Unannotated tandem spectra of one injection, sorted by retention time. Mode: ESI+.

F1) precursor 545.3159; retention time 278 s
| m/z (Th) | norm. int. (%) |
| :-: | :-: |
| 99.0450 | 37 |
| 109.0680 | 19 |
| 129.0563 | 25 |
| 133.0856 | 100 |
| 137.0588 | 33 |
| 139.0711 | 23 |
| 155.0713 | 62 |
| 177.1107 | 49 |
| 195.1210 | 29 |
| 199.0965 | 33 |
| 243.1188 | 21 |
| 287.1457 | 25 |
| 331.1676 | 21 |
| 375.1997 | 24 |
| 535.7544 | 21 |
| 542.2693 | 27 |
| 542.7770 | 43 |
| 543.2834 | 21 |

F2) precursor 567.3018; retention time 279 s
| m/z (Th) | norm. int. (%) |
| :-: | :-: |
| 111.0403 | 5 |
| 133.0846 | 12 |
| 195.1247 | 5 |
| 207.0595 | 6 |
| 217.1064 | 8 |
| 243.1188 | 6 |
| 261.1300 | 7 |
| 349.1852 | 6 |
| 393.2114 | 8 |
| 437.2342 | 13 |
| 542.2662 | 6 |
| 542.7844 | 6 |
| 543.2704 | 6 |
| 564.2881 | 27 |
| 564.7915 | 37 |
| 565.2882 | 23 |
| 565.7954 | 11 |
| 567.2968 | 100 |

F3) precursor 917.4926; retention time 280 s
| m/z (Th) | norm. int. (%) |
| :-: | :-: |
| 125.0599 | 2 |
| 126.0540 | 3 |
| 133.0871 | 3 |
| 138.0536 | 3 |
| 168.0650 | 3 |
| 186.0764 | 2 |
| 204.0897 | 3 |
| 207.0607 | 2 |
| 215.1340 | 2 |
| 227.1209 | 2 |
| 274.0864 | 3 |
| 294.1799 | 3 |
| 299.1447 | 2 |
| 332.1372 | 5 |
| 395.2283 | 2 |
| 395.6868 | 2 |
| 471.1153 | 2 |
| 917.4913 | 100 |

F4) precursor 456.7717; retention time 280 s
| m/z (Th) | norm. int. (%) |
| :-: | :-: |
| 99.0439 | 100 |
| 133.0987 | 67 |
| 138.0312 | 62 |
| 144.0770 | 59 |
| 147.0394 | 37 |
| 160.0433 | 58 |
| 177.1100 | 51 |
| 182.0569 | 47 |
| 225.0952 | 41 |
| 261.1293 | 49 |
| 305.1592 | 42 |
| 331.1733 | 49 |
| 347.1664 | 71 |
| 349.1815 | 67 |
| 391.1925 | 65 |
| 393.2106 | 64 |
| 435.2156 | 51 |
| 437.2383 | 63 |

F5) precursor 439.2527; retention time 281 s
| m/z (Th) | norm. int. (%) |
| :-: | :-: |
| 102.0667 | 30 |
| 131.0859 | 30 |
| 133.0854 | 100 |
| 135.0432 | 34 |
| 144.0755 | 38 |
| 145.0637 | 26 |
| 147.0798 | 37 |
| 166.0872 | 44 |
| 171.0794 | 37 |
| 177.1111 | 54 |
| 217.1024 | 29 |
| 221.1361 | 31 |
| 267.1713 | 32 |
| 274.1375 | 25 |
| 289.1579 | 25 |
| 305.1683 | 29 |
| 391.1959 | 30 |
| 435.2202 | 36 |

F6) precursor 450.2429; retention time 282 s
| m/z (Th) | norm. int. (%) |
| :-: | :-: |
| 99.0438 | 13 |
| 110.0735 | 10 |
| 130.0660 | 8 |
| 133.0865 | 17 |
| 137.0608 | 13 |
| 177.1105 | 8 |
| 188.0738 | 12 |
| 203.0702 | 12 |
| 221.1351 | 8 |
| 225.0983 | 9 |
| 225.1439 | 10 |
| 229.1525 | 16 |
| 245.1202 | 8 |
| 274.1427 | 11 |
| 447.2317 | 23 |
| 447.7378 | 9 |
| 448.2285 | 14 |
| 450.2440 | 100 |

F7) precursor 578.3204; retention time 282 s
| m/z (Th) | norm. int. (%) |
| :-: | :-: |
| 111.0434 | 34 |
| 133.0869 | 87 |
| 173.0769 | 38 |
| 177.1106 | 50 |
| 199.0955 | 29 |
| 217.1056 | 52 |
| 261.1302 | 75 |
| 262.1295 | 27 |
| 305.1566 | 52 |
| 349.1838 | 59 |
| 393.2076 | 100 |
| 394.2089 | 29 |
| 433.2020 | 32 |
| 437.2364 | 74 |
| 438.2371 | 29 |
| 481.2616 | 73 |
| 565.2850 | 30 |
| 578.3178 | 32 |

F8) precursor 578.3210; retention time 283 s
| m/z (Th) | norm. int. (%) |
| :-: | :-: |
| 111.0440 | 19 |
| 133.0856 | 39 |
| 173.0774 | 25 |
| 199.0918 | 19 |
| 217.1023 | 67 |
| 261.1295 | 47 |
| 287.1493 | 33 |
| 305.1566 | 39 |
| 349.1835 | 57 |
| 375.2013 | 18 |
| 393.2076 | 86 |
| 419.2297 | 23 |
| 437.2357 | 100 |
| 459.2241 | 19 |
| 463.2415 | 17 |
| 481.2601 | 59 |
| 525.2874 | 28 |
| 547.2674 | 24 |

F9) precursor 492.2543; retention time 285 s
| m/z (Th) | norm. int. (%) |
| :-: | :-: |
| 99.0435 | 5 |
| 133.0858 | 6 |
| 144.0776 | 5 |
| 166.0880 | 5 |
| 173.1279 | 7 |
| 177.1124 | 5 |
| 287.1370 | 5 |
| 319.0626 | 5 |
| 337.0732 | 5 |
| 375.1947 | 6 |
| 391.1917 | 5 |
| 419.2256 | 6 |
| 437.2321 | 6 |
| 479.2419 | 5 |
| 481.2621 | 5 |
| 489.2387 | 5 |
| 489.7514 | 17 |
| 492.2532 | 100 |

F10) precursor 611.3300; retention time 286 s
| m/z (Th) | norm. int. (%) |
| :-: | :-: |
| 111.0422 | 3 |
| 133.0857 | 8 |
| 155.0688 | 3 |
| 177.1113 | 6 |
| 217.1066 | 4 |
| 243.1205 | 2 |
| 261.1302 | 4 |
| 305.1560 | 4 |
| 349.1825 | 4 |
| 393.2072 | 6 |
| 437.2356 | 10 |
| 463.2587 | 3 |
| 481.2647 | 4 |
| 608.3167 | 23 |
| 608.8178 | 25 |
| 609.3168 | 10 |
| 609.8204 | 3 |
| 611.3248 | 100 |

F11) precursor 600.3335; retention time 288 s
| m/z (Th) | norm. int. (%) |
| :-: | :-: |
| 111.0433 | 28 |
| 133.0864 | 87 |
| 137.0590 | 34 |
| 177.1121 | 36 |
| 217.1031 | 37 |
| 243.1185 | 25 |
| 261.1304 | 55 |
| 299.1379 | 66 |
| 300.1418 | 27 |
| 305.1550 | 48 |
| 331.1714 | 28 |
| 349.1803 | 81 |
| 393.2062 | 100 |
| 437.2346 | 73 |
| 481.2625 | 54 |
| 482.2654 | 26 |
| 525.2867 | 42 |
| 569.3089 | 24 |

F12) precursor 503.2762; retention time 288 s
| m/z (Th) | norm. int. (%) |
| :-: | :-: |
| 99.0428 | 45 |
| 111.0453 | 23 |
| 133.0862 | 100 |
| 144.0778 | 25 |
| 155.0687 | 23 |
| 177.1117 | 63 |
| 305.1585 | 26 |
| 331.0827 | 28 |
| 347.1675 | 30 |
| 349.1838 | 25 |
| 391.1941 | 34 |
| 393.2065 | 58 |
| 419.2263 | 24 |
| 435.2177 | 55 |
| 437.2361 | 44 |
| 463.2528 | 29 |
| 479.2451 | 38 |
| 481.2614 | 52 |

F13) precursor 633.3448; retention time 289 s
| m/z (Th) | norm. int. (%) |
| :-: | :-: |
| 133.0854 | 13 |
| 137.0599 | 3 |
| 155.0687 | 4 |
| 177.1114 | 5 |
| 217.1026 | 3 |
| 261.1299 | 3 |
| 287.1466 | 3 |
| 305.1561 | 3 |
| 349.1841 | 4 |
| 393.2098 | 4 |
| 437.2361 | 4 |
| 481.2623 | 4 |
| 608.8183 | 3 |
| 630.3312 | 24 |
| 630.8309 | 18 |
| 631.3300 | 12 |
| 631.8348 | 3 |
| 633.3386 | 100 |

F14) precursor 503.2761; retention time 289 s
| m/z (Th) | norm. int. (%) |
| :-: | :-: |
| 99.0438 | 38 |
| 111.0438 | 30 |
| 122.0633 | 25 |
| 133.0840 | 100 |
| 143.0659 | 27 |
| 166.0870 | 37 |
| 177.1128 | 54 |
| 201.0901 | 24 |
| 229.0851 | 33 |
| 331.0805 | 27 |
| 347.1657 | 33 |
| 349.1891 | 38 |
| 391.1933 | 58 |
| 419.2253 | 46 |
| 435.2176 | 47 |
| 437.2393 | 40 |
| 479.2424 | 24 |
| 481.2622 | 42 |

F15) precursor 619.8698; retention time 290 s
| m/z (Th) | norm. int. (%) |
| :-: | :-: |
| 111.0437 | 20 |
| 133.0850 | 64 |
| 155.0686 | 22 |
| 177.1116 | 27 |
| 195.1228 | 21 |
| 217.1046 | 25 |
| 261.1313 | 29 |
| 305.1547 | 37 |
| 349.1829 | 27 |
| 393.2087 | 31 |
| 393.9693 | 37 |
| 437.2345 | 54 |
| 438.2366 | 18 |
| 475.9915 | 27 |
| 477.9866 | 41 |
| 481.2632 | 41 |
| 540.0049 | 100 |
| 558.0145 | 32 |

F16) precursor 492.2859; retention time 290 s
| m/z (Th) | norm. int. (%) |
| :-: | :-: |
| 99.0421 | 29 |
| 110.0675 | 37 |
| 122.0650 | 47 |
| 133.0869 | 93 |
| 137.0599 | 24 |
| 144.0743 | 61 |
| 155.0685 | 25 |
| 166.0920 | 27 |
| 173.0788 | 34 |
| 173.1265 | 24 |
| 175.0983 | 38 |
| 177.1103 | 100 |
| 249.1100 | 25 |
| 269.1283 | 28 |
| 315.0826 | 25 |
| 316.1484 | 25 |
| 359.1823 | 25 |
| 437.2324 | 33 |

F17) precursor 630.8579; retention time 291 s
| m/z (Th) | norm. int. (%) |
| :-: | :-: |
| 133.0855 | 100 |
| 155.0696 | 27 |
| 177.1119 | 61 |
| 243.1225 | 28 |
| 261.1305 | 25 |
| 283.1731 | 26 |
| 287.1472 | 28 |
| 305.1567 | 44 |
| 331.1760 | 28 |
| 349.1807 | 33 |
| 393.2084 | 40 |
| 419.2264 | 22 |
| 437.2358 | 64 |
| 481.2626 | 45 |
| 482.2639 | 21 |
| 525.2868 | 32 |
| 569.3157 | 22 |
| 608.3158 | 22 |

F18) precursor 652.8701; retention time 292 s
| m/z (Th) | norm. int. (%) |
| :-: | :-: |
| 111.0444 | 19 |
| 133.0856 | 100 |
| 155.0699 | 24 |
| 175.0960 | 20 |
| 177.1118 | 57 |
| 243.1217 | 19 |
| 261.1290 | 37 |
| 271.0598 | 98 |
| 272.0646 | 17 |
| 277.0956 | 20 |
| 287.1476 | 21 |
| 305.1554 | 43 |
| 349.1826 | 33 |
| 375.2015 | 16 |
| 393.2089 | 51 |
| 437.2346 | 49 |
| 481.2610 | 35 |
| 525.2885 | 30 |

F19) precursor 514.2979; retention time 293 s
| m/z (Th) | norm. int. (%) |
| :-: | :-: |
| 99.0434 | 40 |
| 133.0856 | 100 |
| 144.0767 | 63 |
| 155.0684 | 26 |
| 160.0744 | 17 |
| 166.0901 | 40 |
| 177.1103 | 39 |
| 188.1022 | 18 |
| 218.1025 | 20 |
| 221.1377 | 22 |
| 262.1256 | 22 |
| 277.0987 | 20 |
| 287.1402 | 24 |
| 293.1483 | 17 |
| 309.1922 | 17 |
| 333.1463 | 17 |
| 435.2304 | 26 |
| 479.2482 | 17 |

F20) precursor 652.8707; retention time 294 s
| m/z (Th) | norm. int. (%) |
| :-: | :-: |
| 111.0437 | 3 |
| 133.0858 | 14 |
| 155.0703 | 4 |
| 177.1120 | 9 |
| 217.1048 | 3 |
| 239.1466 | 4 |
| 243.1224 | 4 |
| 261.1301 | 7 |
| 271.0599 | 100 |
| 272.0634 | 17 |
| 287.1483 | 3 |
| 305.1559 | 7 |
| 331.1732 | 3 |
| 349.1826 | 7 |
| 393.2098 | 9 |
| 437.2347 | 10 |
| 481.2612 | 8 |
| 525.2857 | 6 |

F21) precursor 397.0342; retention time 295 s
| m/z (Th) | norm. int. (%) |
| :-: | :-: |
| 110.0701 | 8 |
| 129.1021 | 8 |
| 139.0071 | 14 |
| 140.0169 | 21 |
| 141.0236 | 88 |
| 142.0297 | 28 |
| 171.9877 | 100 |
| 172.9927 | 8 |
| 173.9841 | 9 |
| 183.0359 | 21 |
| 184.0413 | 46 |
| 189.0927 | 7 |
| 196.9941 | 14 |
| 213.9977 | 7 |
| 215.0056 | 19 |
| 273.1770 | 7 |
| 299.1362 | 8 |
| 355.0247 | 10 |

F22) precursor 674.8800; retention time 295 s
| m/z (Th) | norm. int. (%) |
| :-: | :-: |
| 111.0427 | 21 |
| 133.0852 | 100 |
| 137.0599 | 20 |
| 175.0938 | 15 |
| 177.1098 | 68 |
| 199.0947 | 17 |
| 217.1031 | 25 |
| 243.1207 | 30 |
| 261.1292 | 25 |
| 287.1473 | 15 |
| 305.1545 | 26 |
| 331.1727 | 19 |
| 349.1801 | 28 |
| 375.1990 | 16 |
| 393.2065 | 24 |
| 437.2322 | 41 |
| 481.2583 | 46 |
| 525.2845 | 30 |

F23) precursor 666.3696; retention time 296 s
| m/z (Th) | norm. int. (%) |
| :-: | :-: |
| 133.0850 | 100 |
| 137.0587 | 16 |
| 155.0687 | 24 |
| 173.0760 | 17 |
| 177.1110 | 58 |
| 199.0948 | 21 |
| 217.1042 | 34 |
| 243.1203 | 29 |
| 261.1290 | 41 |
| 287.1483 | 15 |
| 305.1538 | 64 |
| 331.1733 | 19 |
| 349.1806 | 38 |
| 393.2074 | 50 |
| 437.2330 | 61 |
| 481.2582 | 35 |
| 525.2845 | 26 |
| 569.3090 | 15 |

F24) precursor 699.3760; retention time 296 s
| m/z (Th) | norm. int. (%) |
| :-: | :-: |
| 133.0848 | 17 |
| 175.0951 | 3 |
| 177.1107 | 6 |
| 261.1284 | 4 |
| 305.1533 | 4 |
| 349.1800 | 5 |
| 375.1968 | 3 |
| 393.2052 | 6 |
| 437.2343 | 5 |
| 438.2376 | 3 |
| 481.2578 | 7 |
| 482.2610 | 4 |
| 525.2847 | 5 |
| 569.3066 | 3 |
| 696.3646 | 16 |
| 696.8688 | 13 |
| 697.3688 | 10 |
| 699.3734 | 100 |

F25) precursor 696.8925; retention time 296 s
| m/z (Th) | norm. int. (%) |
| :-: | :-: |
| 133.0856 | 100 |
| 134.0888 | 20 |
| 155.0683 | 22 |
| 177.1112 | 59 |
| 243.1205 | 21 |
| 261.1278 | 37 |
| 283.1711 | 23 |
| 287.1452 | 24 |
| 305.1544 | 26 |
| 349.1807 | 66 |
| 375.1977 | 27 |
| 393.2056 | 34 |
| 419.2202 | 20 |
| 437.2324 | 61 |
| 481.2572 | 67 |
| 482.2580 | 26 |
| 525.2819 | 56 |
| 569.3087 | 29 |

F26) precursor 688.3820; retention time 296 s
| m/z (Th) | norm. int. (%) |
| :-: | :-: |
| 111.0453 | 36 |
| 133.0844 | 100 |
| 144.0775 | 22 |
| 155.0672 | 22 |
| 177.1090 | 58 |
| 199.0925 | 21 |
| 217.1006 | 26 |
| 261.1267 | 43 |
| 283.1726 | 20 |
| 287.1445 | 27 |
| 305.1548 | 71 |
| 349.1809 | 46 |
| 393.2068 | 67 |
| 437.2329 | 78 |
| 481.2594 | 75 |
| 525.2867 | 50 |
| 569.3074 | 30 |
| 591.2979 | 27 |

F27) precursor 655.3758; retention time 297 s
| m/z (Th) | norm. int. (%) |
| :-: | :-: |
| 111.0427 | 14 |
| 113.0574 | 10 |
| 131.0679 | 12 |
| 133.0846 | 100 |
| 137.0588 | 15 |
| 155.0683 | 13 |
| 177.1103 | 40 |
| 195.1207 | 9 |
| 199.0933 | 11 |
| 239.1462 | 18 |
| 243.1200 | 8 |
| 287.1453 | 13 |
| 327.1985 | 7 |
| 331.1713 | 8 |
| 375.1991 | 9 |
| 652.3385 | 9 |
| 652.8369 | 14 |
| 653.3375 | 12 |

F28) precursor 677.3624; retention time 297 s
| m/z (Th) | norm. int. (%) |
| :-: | :-: |
| 133.0846 | 11 |
| 155.0689 | 2 |
| 177.1100 | 5 |
| 217.1023 | 2 |
| 261.1272 | 3 |
| 301.0672 | 11 |
| 305.1555 | 4 |
| 349.1783 | 5 |
| 393.2042 | 4 |
| 437.2310 | 6 |
| 481.2567 | 6 |
| 525.2833 | 3 |
| 569.3066 | 2 |
| 674.3492 | 19 |
| 674.8506 | 13 |
| 675.3525 | 8 |
| 675.8519 | 3 |
| 677.3588 | 100 |

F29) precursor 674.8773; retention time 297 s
| m/z (Th) | norm. int. (%) |
| :-: | :-: |
| 111.0432 | 14 |
| 133.0840 | 100 |
| 155.0683 | 25 |
| 177.1097 | 58 |
| 217.1011 | 29 |
| 243.1196 | 19 |
| 261.1273 | 32 |
| 287.1451 | 15 |
| 305.1516 | 40 |
| 331.1724 | 16 |
| 349.1781 | 38 |
| 393.2057 | 49 |
| 437.2301 | 59 |
| 438.2332 | 16 |
| 481.2562 | 56 |
| 525.2820 | 39 |
| 526.2872 | 15 |
| 569.3071 | 26 |

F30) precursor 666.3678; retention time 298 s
| m/z (Th) | norm. int. (%) |
| :-: | :-: |
| 133.0843 | 93 |
| 155.0685 | 30 |
| 177.1096 | 45 |
| 195.1217 | 23 |
| 199.0957 | 29 |
| 217.1020 | 29 |
| 221.1326 | 20 |
| 243.1193 | 26 |
| 261.1272 | 42 |
| 305.1533 | 67 |
| 349.1796 | 62 |
| 393.2055 | 57 |
| 437.2305 | 75 |
| 438.2346 | 19 |
| 481.2576 | 100 |
| 482.2581 | 20 |
| 525.2809 | 51 |
| 569.3077 | 33 |

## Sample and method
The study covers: Homo sapiens, Rattus norvegicus
MS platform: maXis
Preparation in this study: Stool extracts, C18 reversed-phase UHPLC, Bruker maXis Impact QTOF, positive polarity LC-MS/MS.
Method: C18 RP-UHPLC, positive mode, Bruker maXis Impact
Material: stool
Dataset: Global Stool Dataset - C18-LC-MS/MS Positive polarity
